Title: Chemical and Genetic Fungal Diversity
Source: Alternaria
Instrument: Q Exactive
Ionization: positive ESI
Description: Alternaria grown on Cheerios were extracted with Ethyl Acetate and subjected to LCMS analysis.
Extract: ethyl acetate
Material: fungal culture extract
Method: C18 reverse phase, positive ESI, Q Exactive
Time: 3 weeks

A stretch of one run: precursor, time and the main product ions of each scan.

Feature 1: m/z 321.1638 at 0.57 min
mz = [95.0488,139.0725,151.0724,152.0772,153.0882,163.1113,183.0986,239.0336,257.0442,257.0801,267.1373,275.0548,280.0610,281.0221,285.1476,289.1376,303.1581,321.1685];
intensity = [1,40,100,3,3,2,46,2,23,3,2,15,2,3,1,1,2,4];

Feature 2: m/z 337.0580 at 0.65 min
mz = [158.9849,168.9689,184.1694,186.9794,200.9952,204.9902,223.0007,226.9507,229.0273,229.9592,240.9666,243.0057,255.0072,261.0175,272.0810,273.0164,274.0195,291.0261,296.0320,297.0338,313.0697,314.0192];
intensity = [8,5,14,11,5,61,49,4,3,6,9,10,3,6,4,100,5,15,37,3,6,4];

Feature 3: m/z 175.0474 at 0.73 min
mz = [56.9650,58.0653,83.0853,86.0962,100.0755,104.0527,106.9919,111.0803,125.0023,129.9955,130.0649,131.0414,132.0476,147.0800,148.0420,151.9373,156.0110,156.0458,157.0146,158.0058,160.0517,175.0479];
intensity = [5,2,4,7,3,4,3,3,9,3,3,8,7,4,5,3,100,3,14,5,3,57];

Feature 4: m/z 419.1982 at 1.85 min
mz = [53.0496,90.0108,109.9036,149.0232,188.9667,193.0818,205.0806,228.0720,237.1069,249.1066,250.1102,419.1977];
intensity = [2,2,2,3,2,2,85,2,19,100,5,4];

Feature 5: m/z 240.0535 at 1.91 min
mz = [57.0700,81.0698,89.0597,100.0392,111.0803,115.0389,125.0231,125.0595,135.0804,139.0388,139.0751,142.0497,147.0437,153.0907,169.0048,177.0657,180.1016,181.0855,195.1229,198.1121,199.1155,217.0378];
intensity = [2,2,2,2,2,2,5,4,2,5,3,5,3,11,2,2,4,7,2,100,19,3];

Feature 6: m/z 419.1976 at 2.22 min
mz = [161.0543,173.0544,193.0804,205.0804,206.0841,237.1064,249.1065,250.1093,419.1977];
intensity = [7,2,3,69,3,16,100,6,13];

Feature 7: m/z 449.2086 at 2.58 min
mz = [161.0546,173.0542,193.0807,205.0803,206.0838,217.0804,229.0384,237.1065,238.1087,249.1064,250.1101,272.0822,279.1167,355.1465,387.1712,388.1739,419.1979];
intensity = [13,21,1,49,2,18,1,19,1,100,6,1,5,2,63,6,14];

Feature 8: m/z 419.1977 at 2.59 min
mz = [161.0542,205.0802,237.1066,249.1065,250.1090,275.0732,293.1325,307.0618,319.0615,337.0729,360.0882,387.1719,419.1993];
intensity = [8,12,5,100,5,1,3,3,1,5,2,4,11];

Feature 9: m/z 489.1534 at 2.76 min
mz = [138.0223,156.0328,203.0225,220.0639,236.0587,237.0620,238.0745,254.0694,255.0726,256.0854,264.0532,272.0799,277.0853,282.0641,283.0665,300.0746,301.0776,305.0800,323.0895,427.1532,471.1427,489.1532];
intensity = [5,9,2,5,25,2,30,79,5,4,14,3,4,100,6,34,2,9,2,2,4,16];

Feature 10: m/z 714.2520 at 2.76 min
mz = [156.0329,220.0636,236.0585,238.0745,254.0694,255.0724,256.0850,264.0531,272.0808,277.0845,282.0642,283.0677,300.0747,301.0774,305.0802,323.0916,427.1542,471.1429,489.1533,490.1570];
intensity = [1,2,9,16,29,2,3,11,1,2,100,7,39,3,7,2,3,7,62,8];

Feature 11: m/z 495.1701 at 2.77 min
mz = [62.9818,108.0441,122.0596,180.1013,208.0081,208.0966,260.0387,268.0754,270.0707,271.0732,286.0860,287.0900,288.0366,288.0822,290.0487,306.0455,321.0707,421.1217,445.1533,457.1531,465.1118,475.1655];
intensity = [5,1,1,2,1,3,2,5,100,6,10,1,2,11,2,2,1,2,1,1,2,3];

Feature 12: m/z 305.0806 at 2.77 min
mz = [69.0334,113.0594,114.0627,138.0228,156.0331,199.0540,220.0643,236.0587,238.0743,254.0694,255.0726,256.0863,264.0537,272.0793,274.9985,277.0846,282.0641,283.0630,287.0907,287.1634,288.0332,300.0744];
intensity = [4,100,9,2,6,2,2,11,10,36,2,2,5,2,2,2,32,2,2,2,2,10];

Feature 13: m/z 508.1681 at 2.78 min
mz = [138.0160,162.0912,168.0416,180.1015,181.9897,208.0966,232.8403,238.0741,239.0784,248.0891,249.0923,252.0319,254.0322,254.0689,268.0249,282.0653,283.0684,283.0997,284.0709,299.0397,301.1056,302.0358];
intensity = [4,4,32,2,4,2,2,3,18,94,3,4,2,3,2,4,100,3,3,3,4,2];

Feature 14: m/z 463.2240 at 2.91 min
mz = [175.0698,205.0804,237.1066,249.1065,250.1092,281.1327,293.1319,463.2239];
intensity = [1,23,13,100,5,1,1,25];

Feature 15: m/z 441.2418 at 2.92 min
mz = [113.0594,116.1067,136.0618,139.0725,151.0723,152.0372,153.0879,165.0880,166.0905,167.0339,177.0878,181.0830,183.0986,195.0986,196.1016,207.0984,215.1241,227.1247,239.1248,345.1634,377.1882,409.2157];
intensity = [4,3,5,4,30,5,56,83,4,3,4,12,42,100,4,3,5,21,5,20,3,4];

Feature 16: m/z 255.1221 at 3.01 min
mz = [83.0126,97.0646,109.0646,111.0803,113.0594,123.0439,137.0960,139.0751,155.0701,163.0748,167.0699,177.0906,181.0854,191.1064,193.0856,195.1012,210.0884,210.1122,211.0960,219.1011,237.1113,255.1198];
intensity = [63,12,35,22,25,13,13,15,13,16,27,17,12,25,54,61,21,22,22,100,39,94];

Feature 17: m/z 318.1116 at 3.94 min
mz = [211.0637,229.0740,236.0574,254.0691,257.1141,272.0799,273.0835,277.0849,290.0904,291.0938,295.0957,296.0986,313.1065];
intensity = [2,3,4,13,3,100,6,2,29,2,12,1,1];

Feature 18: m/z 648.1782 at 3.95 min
mz = [272.0798,285.0794,303.0894,321.1001,329.0679,337.0052,339.1109,347.0792,365.0898,370.0948,383.0996,388.1052,392.0654,393.0682,394.0702,448.1273,449.1306,450.1326,451.0733,469.0827,492.0988,526.1739];
intensity = [22,20,26,64,28,16,17,100,100,13,21,14,40,72,87,24,51,78,80,89,28,33];

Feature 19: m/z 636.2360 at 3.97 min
mz = [124.0392,138.0910,180.1015,278.0497,296.0600,362.0708,400.0743,401.0811,415.1351,419.1737,421.1228,438.1367,439.1330,440.1357,442.0840,456.1496,457.1439,458.1465,471.1257,472.1306,579.1683,636.2377];
intensity = [4,2,5,13,1,2,1,2,2,2,1,1,14,3,7,5,65,9,2,3,2,100];

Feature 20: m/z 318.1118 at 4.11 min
mz = [81.0698,95.0853,113.0417,185.0709,186.0741,198.1124,229.0739,236.0575,245.0262,254.0690,272.0800,273.0832,273.1469,277.0846,278.0500,290.0904,291.0935,295.0957,296.0992,301.1443,313.1061,318.1095];
intensity = [2,2,2,3,4,2,3,4,3,11,100,6,2,5,3,31,2,21,2,4,3,2];

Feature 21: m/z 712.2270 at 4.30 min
mz = [180.1015,278.9818,280.0496,321.0641,334.9950,336.0031,337.0058,345.0158,350.0547,363.0255,374.0548,391.0573,392.0653,393.0683,419.0887,448.1278,449.1307,489.1548];
intensity = [1,2,1,2,3,17,2,7,3,1,5,2,100,11,2,80,11,2];

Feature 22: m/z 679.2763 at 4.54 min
mz = [81.0698,95.0854,167.0336,179.1064,195.0285,203.1038,233.1174,237.0793,255.0899,283.1326,319.1544,343.0269,343.1508,344.1546,352.1505,359.1143,377.1261,378.1295,395.1357,400.1418,499.1615,679.2762];
intensity = [4,6,7,15,9,11,5,22,12,4,4,8,36,5,5,37,100,11,6,16,4,52];

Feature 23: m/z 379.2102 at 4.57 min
mz = [81.0698,95.0490,95.0854,107.0853,119.0854,121.1011,123.0438,141.0543,145.1008,147.1166,203.1428,210.1124,221.1524,247.1317,297.1844,307.1682,315.1949,325.1790,333.0274,343.1893,361.1997,379.2078];
intensity = [24,29,33,37,21,22,82,21,23,21,41,19,20,28,26,20,31,42,19,100,75,67];

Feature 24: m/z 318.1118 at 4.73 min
mz = [81.0697,95.0855,187.1119,205.0493,210.0209,229.0739,236.0003,236.0578,254.0690,255.0307,272.0800,273.0413,273.0833,277.0848,278.0470,290.0905,291.0930,295.0956,296.0582,296.0972,313.1047,318.1122];
intensity = [2,2,2,2,3,3,2,3,11,7,100,8,6,5,21,30,2,24,2,2,3,4];

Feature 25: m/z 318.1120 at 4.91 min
mz = [69.0699,81.0698,95.0853,107.0852,119.0852,121.0647,145.1011,147.1162,229.0737,229.1585,236.0573,254.0690,272.0800,273.0833,277.0862,278.0490,285.0384,286.0422,290.0906,295.0958,313.1065,318.1116];
intensity = [2,3,5,3,3,3,3,3,3,5,4,11,100,6,5,3,8,4,30,26,3,4];

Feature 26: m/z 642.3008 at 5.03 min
mz = [190.1586,193.0968,218.1534,221.0916,222.0949,261.1958,352.1855,390.0706,412.1763,420.2863,446.1325,448.2787,455.2159,456.2205,483.2125,511.2060,614.3059,615.3065,642.2998];
intensity = [4,11,4,100,6,3,3,3,1,2,3,1,6,1,2,7,6,1,14];

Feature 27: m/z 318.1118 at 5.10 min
mz = [81.0698,93.0696,95.0854,99.0438,109.1010,121.0645,123.0799,147.1163,161.0958,223.0593,229.0748,236.0573,254.0690,272.0800,273.0837,277.0865,290.0905,291.0928,295.0956,296.0996,313.1063,318.1108];
intensity = [3,2,4,2,2,2,3,2,4,2,3,4,12,100,6,5,31,3,24,2,3,3];

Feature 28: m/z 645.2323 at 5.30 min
mz = [95.0853,123.0802,186.1119,223.1069,278.9823,280.0503,280.2625,291.1216,334.9933,336.0032,337.0084,345.0159,350.0548,353.2063,363.0263,374.0554,391.0624,392.0654,393.0685,419.0908,448.1278,449.1311];
intensity = [2,2,3,1,2,1,1,2,2,16,1,7,2,3,1,4,2,100,10,2,79,9];

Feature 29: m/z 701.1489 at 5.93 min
mz = [188.0438,191.0308,217.0100,269.1142,275.0904,313.1040,314.1077,318.0902,345.0757,346.0815,347.0914,348.0945,354.1324,378.0559,379.0634,411.0356,412.0394,701.1492];
intensity = [1,3,1,2,1,100,11,2,20,3,20,2,2,2,7,40,4,100];

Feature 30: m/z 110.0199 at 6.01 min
mz = [55.0546,56.9650,65.0387,67.0543,68.0494,70.0650,72.9371,77.9986,81.0698,82.0650,83.0488,86.0063,87.0039,88.0042,88.0230,90.9476,92.0493,94.0286,96.0093,97.0096,99.0136,110.0199];
intensity = [3,1,1,10,2,2,1,8,4,4,2,2,100,2,2,1,3,2,12,2,4,16];

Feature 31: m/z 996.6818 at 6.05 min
mz = [81.0698,83.0855,95.0853,252.2683,264.2681,270.2793,282.2786,283.2814,300.2890,301.2926,318.2995,319.3029];
intensity = [1,1,2,2,2,2,17,2,19,2,100,8];

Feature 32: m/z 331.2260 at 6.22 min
mz = [57.0701,67.0542,69.0699,71.0855,81.0698,83.0854,85.1010,95.0490,95.0854,107.0853,109.1010,121.1010,123.0438,123.1166,135.1166,141.0544,189.1634,191.1791,295.2036,313.2155,313.2731,331.2292];
intensity = [53,25,28,57,42,31,34,35,67,26,100,31,40,22,39,34,30,33,33,59,48,61];

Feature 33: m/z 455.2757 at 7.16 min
mz = [57.0700,69.0699,70.0659,71.0853,81.0695,83.0854,93.0697,95.0854,107.0852,109.1011,121.1010,123.1163,145.1008,151.0383,167.0790,170.1171,193.0704,194.0777,214.1063,325.1762,425.3003,455.2745];
intensity = [1,2,1,1,1,1,1,2,1,1,1,1,1,1,2,1,1,1,1,1,1,100];

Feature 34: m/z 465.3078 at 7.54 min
mz = [57.0700,69.0699,71.0853,81.0697,89.0595,95.0852,100.1118,133.0855,138.0910,190.0835,191.0874,214.1067,231.1101,298.2133,299.2171,309.2772,339.2377,365.1923,366.3350,424.2423,425.2131,465.3044];
intensity = [1,2,1,1,2,1,2,1,1,16,1,1,2,52,5,1,3,1,1,2,10,100];

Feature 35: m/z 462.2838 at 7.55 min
mz = [69.0698,88.0391,95.0854,100.1119,105.0697,119.0854,144.1017,146.1173,161.1322,189.1272,199.1114,214.1070,215.1791,225.1633,229.1582,243.1739,253.1581,271.1689,299.1635,402.2608,444.2724,462.2811];
intensity = [28,15,13,100,21,15,25,100,50,20,39,24,12,13,15,30,30,60,17,14,25,64];

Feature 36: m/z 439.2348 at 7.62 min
mz = [69.0683,81.0681,89.0577,89.0639,95.0835,107.0833,133.0836,133.0989,149.0117,165.0905,197.1185,217.1580,239.1484,291.1708,319.1934,320.1967,337.2043,338.2075,340.3202,360.2200,361.2225,393.2304];
intensity = [7,7,28,6,7,6,18,23,6,9,6,9,20,6,99,10,100,12,6,61,9,32];

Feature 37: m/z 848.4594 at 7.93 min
mz = [184.0729,362.1043,363.1108,376.1194,409.1898,419.1745,420.1779,421.1895,433.1900,434.1908,435.2129,445.1882,447.2055,579.2991,580.3024,607.3309,608.3342,633.3455,634.3486,651.3560,652.3593,669.3668];
intensity = [3,5,3,4,2,100,11,5,18,2,3,2,10,27,6,34,8,100,24,50,11,7];

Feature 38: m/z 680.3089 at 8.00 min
mz = [187.1475,270.0404,288.0528,336.0760,344.1976,364.0695,406.0797,412.1558,421.1404,438.1436,440.1875,442.2031,447.1171,448.1242,465.1307,466.1331,483.2039,485.2196,609.2599,610.2637,637.2906,680.3069];
intensity = [6,8,8,11,20,13,6,34,14,23,11,8,8,7,100,11,7,6,64,12,20,27];

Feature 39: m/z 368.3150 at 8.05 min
mz = [55.0545,57.0701,60.0445,69.0698,71.0855,81.0697,83.0853,84.0806,95.0853,97.1010,102.0911,111.1165,116.1068,123.1165,129.0544,142.1588,147.0648,308.2937,311.2936,312.2972,326.3046,368.3098];
intensity = [5,10,19,16,8,10,11,22,9,11,100,6,9,7,6,6,9,7,95,11,14,71];

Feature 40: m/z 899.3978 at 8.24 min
mz = [236.0890,412.1559,421.1409,438.1432,448.1259,465.1309,466.1317,468.2441,469.2482,486.2535,487.2569,505.2675,509.2696,510.2729,609.2598,610.2634,637.2913,680.3090,681.3118,880.5178,881.5149,899.3950];
intensity = [13,36,12,23,11,85,13,17,21,36,39,11,17,21,100,22,30,79,20,28,13,16];

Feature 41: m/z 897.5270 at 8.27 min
mz = [286.0956,394.1678,396.1847,410.1680,413.1471,414.1978,432.2053,450.2192,455.2234,468.2451,469.2527,486.2534,487.2579,491.2566,504.2639,509.2689,510.2725,527.2856,681.3398,879.5146,880.5172,897.5140];
intensity = [5,6,15,4,6,12,26,20,9,47,7,100,13,8,26,54,9,4,8,46,15,36];

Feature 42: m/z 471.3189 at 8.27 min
mz = [145.1008,161.1322,163.1479,170.1172,171.1165,182.1172,189.1270,196.0964,196.1330,214.1069,215.1105,217.1947,243.1736,260.2005,340.2263,358.2370,370.3581,394.2728,411.2995,412.2831,429.3105,471.3204];
intensity = [2,3,2,13,2,4,2,9,3,64,3,4,3,3,9,6,2,5,10,6,2,100];

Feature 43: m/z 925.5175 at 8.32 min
mz = [107.0489,133.0645,135.0801,147.0801,161.0957,173.0056,173.0957,191.1062,214.0810,229.0680,241.0678,273.0578,323.1634,325.1789,403.2081,404.2159,419.2204,430.2312,456.2472,474.2577,475.2596,925.5278];
intensity = [4,3,37,2,3,2,8,31,1,10,3,9,1,4,2,2,2,3,3,100,13,2];

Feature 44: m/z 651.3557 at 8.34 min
mz = [258.0903,362.1044,363.1117,376.1190,419.1747,420.1775,421.1906,433.1899,434.1923,435.2083,445.1876,447.2059,461.2216,471.2060,489.2169,579.2991,580.3029,581.3148,607.3306,633.3453,634.3491,651.3557];
intensity = [4,13,6,8,57,6,8,37,4,3,4,16,6,5,11,98,18,7,5,65,14,100];

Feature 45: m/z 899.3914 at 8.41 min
mz = [184.0730,364.0707,412.1560,421.1408,438.1434,440.1882,442.2032,447.1179,448.1267,453.1822,463.1495,465.1307,466.1335,483.2064,487.2575,609.2599,610.2631,637.2916,638.2941,680.3092,681.3118,899.3949];
intensity = [8,11,39,12,23,13,11,8,7,8,7,91,12,8,7,100,20,29,7,84,17,12];

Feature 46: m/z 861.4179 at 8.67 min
mz = [100.1119,311.0441,336.0054,336.0754,363.0629,364.0708,392.0655,392.1385,393.0685,419.0887,420.0951,438.1437,439.1468,448.1279,449.1326,465.1306,467.2107,476.1591,499.2007,607.2454,621.2594,664.3151];
intensity = [9,13,9,26,8,30,69,13,8,12,9,100,11,100,14,30,13,17,12,21,10,16];

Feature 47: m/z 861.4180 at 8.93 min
mz = [100.1119,184.0732,311.0441,336.0757,363.0627,364.0706,392.0656,392.1387,405.0986,420.0866,420.1372,438.1437,439.1469,448.1280,449.1323,465.1308,476.1592,499.2005,607.2452,608.2499,621.2598,664.3138];
intensity = [7,6,11,21,7,25,30,12,7,11,6,100,11,68,11,42,19,25,37,8,9,21];

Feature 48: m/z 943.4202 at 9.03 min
mz = [135.0050,176.0314,232.0939,233.0972,236.0884,412.1560,422.0757,465.1304,479.1459,609.2596,621.2602,637.2933,645.2202,653.2862,673.2508,680.3088,681.3140,702.2902,724.3354,734.3174,735.3215,943.4194];
intensity = [4,46,100,6,3,6,8,9,10,10,8,3,5,4,4,8,3,4,11,13,3,11];

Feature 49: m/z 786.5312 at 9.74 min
mz = [86.0962,124.9996,184.0730,185.0766,186.0774,241.0855,269.0803,287.0908,289.1065,305.1011,315.0857,333.0961,343.1531,351.1063,371.1479,379.1013,389.1583,435.1638,445.2209,463.2319,519.2946,565.2981];
intensity = [11,5,100,14,4,4,6,6,3,3,10,14,4,5,4,7,9,5,8,3,3,2];

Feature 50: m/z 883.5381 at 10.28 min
mz = [258.0908,400.2051,416.1988,418.2157,420.2303,433.1890,441.2326,454.2523,472.2625,473.2666,579.2995,593.3148,649.3394,739.4240,740.4271,793.4686,811.4807,812.4844,847.5149,865.5267,866.5325,883.5365];
intensity = [5,16,6,30,4,4,4,11,100,16,13,6,4,11,4,9,27,11,5,19,8,62];

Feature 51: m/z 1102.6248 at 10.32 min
mz = [400.2050,418.2155,419.1738,433.1900,454.2520,472.2623,526.3094,579.2988,580.3023,593.3148,607.3300,649.3406,651.3558,739.4226,740.4265,793.4693,811.4800,812.4836,865.5261,883.5369,884.5394,1102.6245];
intensity = [6,10,13,8,14,60,6,46,6,10,6,7,23,32,6,8,72,16,8,100,20,92];

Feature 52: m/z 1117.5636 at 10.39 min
mz = [398.1402,412.1562,451.1148,465.1295,470.1972,484.2136,487.2011,488.2084,501.2169,502.2240,511.2247,525.2399,609.2599,683.2955,755.3688,827.4260,828.4293,855.4567,898.4753,899.4778,919.7325,1117.5648];
intensity = [35,39,20,14,36,40,10,22,12,25,17,17,11,20,24,50,12,17,100,25,13,95];

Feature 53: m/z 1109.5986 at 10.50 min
mz = [412.1560,430.1664,438.1417,440.1880,453.1832,465.1308,483.2063,484.2135,501.2164,502.2217,525.2396,609.2583,610.2612,637.2915,662.2994,680.3086,681.3104,823.4305,841.4397,894.4802,895.4831,912.4915];
intensity = [73,33,24,20,14,100,35,40,74,24,14,87,18,27,15,74,15,18,21,52,15,44];

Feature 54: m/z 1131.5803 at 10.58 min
mz = [410.1399,412.1559,430.1665,440.1878,453.1828,465.1307,483.2061,484.2133,485.2193,501.2166,502.2238,525.2399,607.2443,609.2600,697.3115,769.3837,823.4326,841.4409,869.4732,912.4916,913.4950,1131.5792];
intensity = [18,94,29,18,15,36,15,98,15,30,66,47,15,22,29,32,13,61,21,100,19,85];

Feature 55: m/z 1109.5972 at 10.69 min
mz = [412.1559,421.1403,430.1666,438.1429,440.1878,453.1830,465.1308,483.2054,484.2134,501.2165,502.2224,525.2402,609.2592,610.2632,637.2911,680.3089,681.3113,823.4308,841.4396,894.4804,912.4913,913.4919];
intensity = [49,11,25,19,13,10,75,24,26,47,19,14,100,15,28,75,14,14,18,35,38,10];

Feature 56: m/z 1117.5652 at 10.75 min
mz = [220.0940,398.1406,412.1567,451.1140,470.1980,484.2136,487.2011,488.2083,501.2169,502.2239,511.2240,525.2405,683.2965,755.3672,827.4266,828.4299,855.4564,898.4751,899.4776,919.7335,920.7370,1117.5551];
intensity = [11,27,25,13,31,34,11,26,11,23,15,14,20,21,47,11,18,100,27,35,21,51];

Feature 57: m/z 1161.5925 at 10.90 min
mz = [410.1401,412.1560,428.1512,430.1673,450.2602,451.2637,465.1302,482.1970,483.2067,484.2135,500.2091,502.2246,525.2390,607.2436,609.2592,767.3690,839.4249,840.4287,867.4545,942.5004,943.5036,1161.5780];
intensity = [24,47,18,15,100,15,19,19,11,52,12,34,22,12,12,21,51,17,14,48,15,63];

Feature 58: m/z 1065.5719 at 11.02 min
mz = [364.0716,412.1556,421.1408,438.1422,440.1884,465.1312,471.1684,483.2062,484.2132,596.2527,607.2449,609.2590,610.2615,637.2898,650.3215,652.3163,662.2986,680.3093,797.4171,839.4274,850.4493,868.4631];
intensity = [16,47,15,30,24,91,25,24,23,35,18,100,17,37,23,22,19,86,15,18,19,34];

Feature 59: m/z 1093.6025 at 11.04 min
mz = [336.0758,364.0706,412.1568,438.1428,448.1269,465.1310,467.2119,483.2066,484.2140,499.2018,596.2527,607.2449,609.2600,637.2909,662.2998,663.3019,664.3137,680.3094,825.4468,878.4865,896.4968,897.4997];
intensity = [23,26,37,76,32,89,29,25,31,28,18,44,52,21,20,17,25,58,28,76,100,26];

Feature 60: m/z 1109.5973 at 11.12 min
mz = [410.1423,412.1561,430.1671,438.1411,440.1885,453.1836,465.1311,483.2057,484.2137,501.2168,502.2233,525.2405,609.2589,610.2627,637.2916,662.2987,680.3093,681.3105,823.4321,841.4389,894.4810,912.4924];
intensity = [14,63,29,16,18,14,80,29,39,61,24,15,100,16,35,13,81,13,13,16,52,46];

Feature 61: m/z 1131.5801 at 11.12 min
mz = [410.1400,412.1559,412.2807,430.1664,440.1880,465.1310,483.2063,484.2136,501.2169,502.2239,525.2401,607.2440,609.2808,697.3117,769.3845,823.4308,841.4410,842.4456,869.4730,912.4920,913.4949,1131.5780];
intensity = [12,54,9,20,10,17,11,62,23,44,32,11,10,21,24,12,48,11,16,100,26,52];

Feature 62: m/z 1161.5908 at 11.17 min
mz = [176.0316,218.0785,232.0940,236.0888,380.2191,398.1406,412.1565,450.2604,465.1320,470.1975,484.2129,502.2233,525.2419,827.4269,877.4373,898.4753,920.4608,921.4653,952.4834,953.4860,966.4991,1161.5906];
intensity = [24,14,36,18,15,13,23,63,10,18,26,16,11,18,12,32,19,22,70,22,16,100];

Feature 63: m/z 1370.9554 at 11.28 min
mz = [327.0766,383.1394,384.1437,439.2019,440.2053,441.2078,495.2646,496.2679,497.2704,551.3272,552.3307,553.3341,607.3893,608.3928,609.3947,663.4514,664.4547,665.4575,708.5084,709.5112];
intensity = [3,12,3,40,11,1,100,33,5,64,25,4,55,23,3,87,40,7,11,2];
